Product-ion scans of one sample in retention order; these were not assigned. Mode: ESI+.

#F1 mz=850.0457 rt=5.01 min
30-100%: 808.007 / 850.052. 10-30%: 138.906 / 173.079 / 231.932 / 238.941 / 245.939 / 248.950 / 319.944 / 326.725 / 338.266 / 339.148 / 348.967 / 369.174 / 409.039 / 437.259 / 453.947 / 491.216 / 494.955 / 497.173 / 501.664 / 505.125 / 543.949 / 564.948 / 583.976 / 604.882 / 635.976 / 675.989 / 676.955 / 695.968 / 703.996 / 786.048 / 809.050 / 824.140 / 847.393 / 848.442.

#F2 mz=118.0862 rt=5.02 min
30-100%: 118.086. 10-30%: 115.529.

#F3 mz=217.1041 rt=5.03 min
30-100%: 81.928 / 97.989 / 111.122 / 130.005 / 169.997 / 200.062 / 217.104. 10-30%: 89.062 / 108.955 / 175.099 / 187.006 / 193.128 / 194.986 / 200.116 / 211.999.

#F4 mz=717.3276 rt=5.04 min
30-100%: 717.332. 10-30%: 155.074 / 173.077 / 175.031 / 211.100 / 267.117 / 314.062 / 327.131 / 348.269 / 349.985 / 384.844 / 388.177 / 391.856 / 419.311 / 425.086 / 427.504 / 470.826 / 478.000 / 486.737 / 490.758 / 498.428 / 515.187 / 521.450 / 561.092 / 574.998 / 582.856 / 588.996 / 626.814 / 631.266 / 678.342 / 697.361 / 698.984 / 714.395 / 715.514. 0-10%: 620.123 / 697.025.

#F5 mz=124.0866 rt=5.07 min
30-100%: 124.088. 10-30%: 75.020.

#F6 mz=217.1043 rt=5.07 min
30-100%: 80.947 / 82.946 / 90.980 / 135.965 / 217.106. 10-30%: 199.995.

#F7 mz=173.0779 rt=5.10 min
30-100%: 173.077. 10-30%: 115.961 / 116.051 / 127.077 / 131.925 / 133.928 / 142.125 / 149.936 / 155.121 / 157.123.

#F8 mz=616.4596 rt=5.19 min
30-100%: 117.088 / 175.134 / 234.168 / 243.067 / 291.231 / 323.184 / 326.991 / 333.206 / 351.265 / 385.175 / 546.659 / 558.275 / 570.164 / 580.109 / 599.439 / 600.451 / 616.458. 10-30%: 181.118 / 190.038 / 269.846 / 279.153 / 288.912 / 297.232 / 394.007 / 442.290 / 449.013 / 469.231 / 471.240 / 517.282 / 519.695 / 524.081 / 533.310 / 538.773 / 561.238 / 572.840 / 614.379.

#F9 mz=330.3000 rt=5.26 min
30-100%: 109.103 / 116.077 / 121.099 / 150.062 / 166.801 / 253.215 / 255.177 / 262.250 / 264.262 / 265.288 / 286.039 / 290.879 / 291.235 / 294.281 / 296.188 / 311.229 / 312.286. 10-30%: 86.063 / 123.114 / 185.151 / 194.005 / 211.207 / 216.925 / 227.012 / 229.026 / 231.176 / 239.101 / 241.029 / 272.941 / 273.941 / 274.243 / 290.083 / 295.238 / 295.283 / 304.109 / 315.275.

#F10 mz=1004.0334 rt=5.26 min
30-100%: 250.106 / 298.015 / 943.994. 10-30%: 82.984 / 224.012 / 228.863 / 260.842 / 284.969 / 297.103 / 308.730 / 311.121 / 312.989 / 317.241 / 347.012 / 351.176 / 459.192 / 485.107 / 592.005 / 619.332 / 662.781 / 666.533 / 683.841 / 685.266 / 698.884 / 779.446 / 794.929 / 821.056 / 853.973 / 868.862 / 903.102 / 922.061 / 941.050 / 943.906 / 945.916 / 967.430 / 991.406.

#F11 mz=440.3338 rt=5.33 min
30-100%: 440.335. 10-30%: 95.087 / 119.162 / 125.100 / 137.133 / 141.081 / 172.943 / 325.135 / 416.016 / 438.195. 0-10%: 85.025 / 100.090 / 109.102 / 113.092 / 121.101 / 140.141 / 142.094 / 143.107 / 147.117 / 149.141 / 157.053 / 157.085 / 182.163 / 216.872 / 259.729 / 269.275 / 275.106 / 279.239 / 329.115 / 334.885 / 336.218 / 339.309 / 382.278 / 424.357 / 426.776 / 429.116.

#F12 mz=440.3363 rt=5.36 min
30-100%: 93.072 / 123.040 / 134.087 / 148.121 / 185.162 / 274.046 / 304.120 / 309.125 / 338.182 / 348.028 / 354.948 / 365.927 / 378.156 / 396.212 / 405.293 / 425.238 / 438.193 / 438.274 / 438.324 / 440.336. 10-30%: 120.983 / 195.970 / 279.230 / 325.225 / 335.318 / 344.241 / 355.141 / 369.284 / 373.806 / 374.021 / 375.256 / 396.172 / 414.194 / 415.007 / 417.672 / 424.947.

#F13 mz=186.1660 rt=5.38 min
30-100%: 112.075 / 141.004 / 143.077 / 145.102 / 146.966 / 156.130 / 162.010 / 168.095 / 186.168. 10-30%: 100.038 / 114.872 / 128.106 / 146.083.

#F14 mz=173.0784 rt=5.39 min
30-100%: 126.055 / 154.120 / 173.077. 10-30%: 132.010 / 133.926.

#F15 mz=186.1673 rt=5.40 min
30-100%: 186.166. 10-30%: 87.897 / 99.116 / 114.090 / 125.033 / 128.109 / 129.109 / 137.816 / 146.991 / 156.143 / 161.976 / 162.937 / 168.115 / 170.153 / 179.981. 0-10%: 100.076 / 128.056.

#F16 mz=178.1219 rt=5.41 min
30-100%: 119.047 / 136.074 / 149.063 / 178.125. 10-30%: 123.067 / 153.972 / 158.854.

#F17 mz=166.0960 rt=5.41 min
30-100%: 84.962 / 104.060 / 113.094 / 121.087 / 124.090 / 125.990 / 131.052 / 149.020 / 166.099. 10-30%: 125.071 / 126.116 / 144.000 / 148.087 / 162.007.

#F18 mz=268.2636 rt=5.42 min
30-100%: 105.067 / 123.118 / 127.107 / 135.995 / 157.083 / 160.089 / 196.037 / 205.965 / 209.132 / 226.120. 10-30%: 202.061.

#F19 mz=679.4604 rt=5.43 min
30-100%: 679.458. 10-30%: 176.141 / 393.321 / 545.067. 0-10%: 117.092 / 140.066 / 175.136 / 177.070 / 189.017 / 242.089 / 268.275 / 325.300 / 340.900 / 363.168 / 380.016 / 382.165 / 396.202 / 402.816 / 445.088 / 451.160 / 463.116 / 465.206 / 478.696 / 528.172 / 556.122 / 557.093 / 567.018 / 580.924 / 615.065 / 628.149 / 636.386 / 659.270 / 659.505 / 676.503 / 677.457 / 677.499.

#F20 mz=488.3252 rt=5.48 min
30-100%: 488.331. 10-30%: 445.276 / 485.281. 0-10%: 95.081 / 101.001 / 120.990 / 137.129 / 165.024 / 169.099 / 202.112 / 217.077 / 231.173 / 242.141 / 257.769 / 262.018 / 262.137 / 273.165 / 294.184 / 295.197 / 299.169 / 310.094 / 326.147 / 337.283 / 355.143 / 358.218 / 371.220 / 396.885 / 412.343 / 445.347 / 446.286 / 452.123 / 453.976 / 470.300 / 483.383 / 485.102 / 486.246.

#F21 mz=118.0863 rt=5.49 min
30-100%: 118.087. 10-30%: 75.937.

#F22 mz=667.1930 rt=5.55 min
30-100%: 353.079. 10-30%: 109.100 / 113.060 / 142.936 / 225.147 / 232.893 / 265.013 / 267.049 / 282.909 / 297.000 / 298.925 / 337.105 / 338.102 / 351.184 / 353.303 / 354.084 / 355.106 / 355.148 / 355.271 / 383.153 / 383.180 / 415.234 / 449.165 / 480.098 / 522.295 / 533.315 / 562.633 / 563.256 / 566.166 / 578.296 / 593.351 / 601.289 / 608.339 / 609.261 / 629.041 / 631.377.

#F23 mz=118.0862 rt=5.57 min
30-100%: 118.086. 0-10%: 80.765.

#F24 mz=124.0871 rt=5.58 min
30-100%: 124.086. 10-30%: 123.093. 0-10%: 123.059 / 124.035.

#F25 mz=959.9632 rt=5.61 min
30-100%: 147.019 / 191.174 / 211.077 / 231.920 / 291.934 / 315.932 / 331.218 / 337.097 / 343.142 / 344.145 / 345.160 / 353.075 / 355.912 / 366.007 / 400.177 / 451.134 / 455.333 / 490.045 / 531.013 / 551.243 / 579.951 / 683.415 / 697.277 / 734.979 / 784.020 / 815.534 / 888.525 / 921.184 / 929.505 / 936.038 / 943.265 / 955.890 / 957.997 / 959.965. 10-30%: 776.286 / 873.550.

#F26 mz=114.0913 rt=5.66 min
30-100%: 113.963 / 114.055 / 114.091. 10-30%: 113.079.

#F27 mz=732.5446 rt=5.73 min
30-100%: 732.544. 10-30%: 117.091 / 175.131 / 176.137 / 242.175 / 368.838 / 370.891 / 417.347 / 462.153 / 715.520 / 716.520. 0-10%: 99.078 / 215.166 / 231.152 / 234.184 / 247.153 / 253.950 / 263.081 / 291.215 / 295.949 / 349.259 / 367.274 / 408.067 / 450.932 / 465.351 / 486.123 / 524.191 / 573.350 / 585.075 / 589.078 / 611.338 / 611.943 / 628.174 / 670.820 / 730.098 / 730.425.

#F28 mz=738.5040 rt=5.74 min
30-100%: 738.505. 10-30%: 117.086 / 123.045 / 147.082 / 207.062 / 216.866 / 239.095 / 261.009 / 287.033 / 366.242 / 369.101 / 408.232 / 419.189 / 472.817 / 485.128 / 488.001 / 519.260 / 533.320 / 536.929 / 542.323 / 546.191 / 547.906 / 549.098 / 560.815 / 565.920 / 569.339 / 626.954 / 628.986 / 637.063 / 644.425 / 661.512 / 666.348 / 717.979 / 720.153 / 734.575 / 736.613.

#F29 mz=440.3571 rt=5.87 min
30-100%: 99.116 / 107.085 / 117.051 / 117.116 / 140.066 / 151.102 / 153.127 / 163.155 / 173.147 / 177.112 / 183.106 / 195.116 / 201.084 / 209.109 / 229.068 / 229.215 / 231.106 / 231.197 / 233.178 / 247.106 / 261.166 / 283.177 / 288.068 / 291.164 / 291.941 / 314.016 / 321.183 / 341.058 / 358.233 / 359.121 / 359.951 / 387.238 / 401.233 / 423.332 / 424.335 / 426.354.

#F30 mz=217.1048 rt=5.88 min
30-100%: 217.106. 10-30%: 109.092 / 157.123 / 159.007 / 192.998.

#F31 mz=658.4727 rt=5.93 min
30-100%: 101.059 / 105.034 / 115.083 / 133.085 / 144.079 / 172.043 / 178.897 / 208.090 / 227.093 / 253.216 / 284.986 / 546.186 / 561.382 / 641.487. 10-30%: 128.038 / 173.114 / 217.133 / 233.136 / 285.144 / 331.145 / 340.207 / 367.270 / 373.894 / 415.870 / 422.251 / 474.063 / 476.351 / 482.182 / 517.378 / 532.269 / 562.384 / 569.302 / 606.370 / 615.913 / 643.457 / 656.043.

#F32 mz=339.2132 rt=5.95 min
30-100%: 174.161 / 296.130 / 339.212. 10-30%: 136.020 / 149.129 / 167.876 / 175.031 / 205.158 / 221.126 / 229.077 / 230.110 / 245.073 / 247.132 / 257.249 / 280.101 / 299.241 / 311.191 / 322.249 / 336.043.

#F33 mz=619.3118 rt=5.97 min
30-100%: 619.306. 10-30%: 87.081 / 89.064 / 133.094 / 167.088 / 216.141 / 219.100 / 243.117 / 303.188 / 332.674 / 335.300 / 336.244 / 339.214 / 357.152 / 363.247 / 463.214 / 473.227 / 500.387 / 531.260 / 534.427 / 535.084 / 558.910 / 617.448. 0-10%: 190.027 / 368.300 / 411.165 / 415.210 / 421.336 / 455.320 / 494.238 / 534.358 / 539.413 / 540.364 / 543.435 / 547.204 / 567.093.

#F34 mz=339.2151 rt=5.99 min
30-100%: 184.108 / 195.105 / 197.037 / 205.073 / 233.069 / 251.068 / 262.031 / 266.899 / 277.141 / 278.155 / 279.101 / 304.134 / 337.104 / 337.192 / 337.249 / 339.217. 10-30%: 161.867 / 203.037 / 298.028. 0-10%: 97.062 / 251.097.

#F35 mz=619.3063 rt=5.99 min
30-100%: 619.310. 10-30%: 117.084 / 131.072 / 170.108 / 186.121 / 205.084 / 218.027 / 236.994 / 247.166 / 249.107 / 267.936 / 281.303 / 295.149 / 307.209 / 309.125 / 361.238 / 371.251 / 421.336 / 455.350 / 456.955 / 471.145 / 497.160 / 499.362 / 499.472 / 500.223 / 516.372 / 539.411 / 569.890 / 596.935 / 617.379. 0-10%: 115.113 / 332.184 / 413.191 / 456.330 / 540.468 / 542.476.

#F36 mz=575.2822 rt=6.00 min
30-100%: 575.286. 10-30%: 85.061 / 115.068 / 117.090 / 133.085 / 197.135 / 203.163 / 205.067 / 209.089 / 215.102 / 215.934 / 221.144 / 222.135 / 236.092 / 259.156 / 265.116 / 313.988 / 327.196 / 333.276 / 339.056 / 353.224 / 364.411 / 367.266 / 375.734 / 392.088 / 411.113 / 413.207 / 419.160 / 429.174 / 456.339 / 475.102 / 495.401 / 529.310 / 531.985 / 534.330 / 572.425.

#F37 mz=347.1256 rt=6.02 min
30-100%: 154.083 / 179.179 / 220.090 / 347.127. 10-30%: 93.066 / 119.084 / 125.029 / 135.088 / 200.862 / 206.145 / 231.049 / 235.094 / 280.927 / 286.216 / 289.217 / 290.161 / 291.167 / 304.113 / 304.293 / 328.305 / 328.355 / 345.219 / 345.252. 0-10%: 135.127 / 288.116.

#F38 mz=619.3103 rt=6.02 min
30-100%: 619.313. 10-30%: 98.072 / 539.421 / 563.383. 0-10%: 84.091 / 100.078 / 141.166 / 161.120 / 177.130 / 189.058 / 204.066 / 245.176 / 271.115 / 287.138 / 324.269 / 360.921 / 365.258 / 373.218 / 377.265 / 431.170 / 453.155 / 473.076 / 489.227 / 493.311 / 499.358 / 500.365 / 515.417 / 530.345 / 539.360 / 562.846 / 566.672 / 576.968 / 583.380 / 592.576 / 597.212 / 616.249.

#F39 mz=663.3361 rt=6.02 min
30-100%: 663.338. 10-30%: 97.066 / 103.077 / 240.163 / 310.150 / 342.947 / 470.167 / 475.314 / 521.210 / 543.392 / 545.391 / 547.879 / 561.400 / 563.402 / 583.434 / 583.500 / 659.382 / 661.492. 0-10%: 229.083 / 239.082 / 271.816 / 283.107 / 287.168 / 289.964 / 290.913 / 302.268 / 320.169 / 369.161 / 415.210 / 420.215 / 523.223 / 527.200 / 531.265 / 614.276 / 627.397 / 647.477.

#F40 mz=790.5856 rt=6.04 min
30-100%: 117.094 / 790.585. 10-30%: 115.071 / 175.131 / 206.899 / 221.132 / 233.172 / 255.235 / 291.209 / 331.155 / 355.278 / 360.985 / 372.224 / 373.119 / 413.193 / 414.235 / 421.344 / 457.240 / 467.197 / 542.388 / 579.373 / 599.098 / 626.158 / 663.166 / 693.199 / 693.475 / 694.479 / 694.550 / 695.436 / 696.448 / 739.595 / 741.012 / 774.545 / 775.578 / 780.074 / 789.002.

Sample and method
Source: Homo sapiens
Acquired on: maXis
Study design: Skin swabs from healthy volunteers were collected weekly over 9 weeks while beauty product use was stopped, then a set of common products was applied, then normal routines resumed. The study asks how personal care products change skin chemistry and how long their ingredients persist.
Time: week 4
Material: skin swab, Armpit
Clinical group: healthy
Method: C18 positive ESI, maXis Q-TOF
Treatment: common beauty products applied
Project: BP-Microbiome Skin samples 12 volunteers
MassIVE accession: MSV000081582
